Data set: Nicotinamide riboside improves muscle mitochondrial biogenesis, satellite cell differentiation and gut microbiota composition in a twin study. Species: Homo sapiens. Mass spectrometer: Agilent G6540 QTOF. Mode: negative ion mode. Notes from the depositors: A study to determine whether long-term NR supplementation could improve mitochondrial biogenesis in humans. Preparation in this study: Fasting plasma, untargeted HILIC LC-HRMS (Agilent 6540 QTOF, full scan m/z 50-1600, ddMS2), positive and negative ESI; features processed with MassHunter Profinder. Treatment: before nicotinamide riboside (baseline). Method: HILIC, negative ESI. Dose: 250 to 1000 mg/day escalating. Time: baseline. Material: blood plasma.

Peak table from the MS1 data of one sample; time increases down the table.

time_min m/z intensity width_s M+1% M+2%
0.09 316.990 1.2e3 8 - -
0.09 236.981 8.9e2 21 - -
0.10 530.992 1.1e3 6 - -
0.11 366.994 1.1e3 4 - -
0.12 432.995 1.1e3 8 - -
0.12 625.000 1.0e3 20 - -
0.12 708.997 9.6e2 7 - -
0.12 272.995 9.0e2 7 - -
0.12 628.997 8.7e2 8 - -
0.12 842.997 7.9e2 6 - -
0.13 702.995 8.2e2 6 - -
0.14 635.000 1.1e3 17 - -
0.14 835.014 9.2e2 4 - -
0.15 306.999 1.2e3 9 - -
0.15 442.991 1.2e3 6 - -
0.15 572.993 1.1e3 6 - -
0.15 240.991 9.6e2 15 - -
0.16 399.005 1.1e3 12 - -
0.16 310.990 8.2e2 5 - -
0.17 540.999 1.2e3 13 - -
0.17 519.001 1.1e3 8 - -
0.17 296.993 9.6e2 4 - -
0.17 668.998 9.1e2 4 - -
0.17 871.007 8.5e2 16 - -
0.17 674.995 7.8e2 4 - -
0.18 495.000 1.2e3 4 - -
0.18 364.993 9.9e2 9 - -
0.18 621.006 8.9e2 9 - -
0.18 859.017 8.8e2 3 - -
0.19 383.000 9.2e2 3 - -
0.19 741.008 8.2e2 9 - -
0.20 559.003 9.8e2 9 - -
0.20 721.009 7.9e2 7 - -
0.20 893.004 7.8e2 13 - -
0.21 627.008 8.7e2 4 - -
0.22 473.001 1.1e3 9 - -
0.22 480.998 1.1e3 11 - -
0.22 280.988 1.0e3 4 - -
0.22 755.001 1.0e3 8 - -
0.22 764.999 9.7e2 16 - -
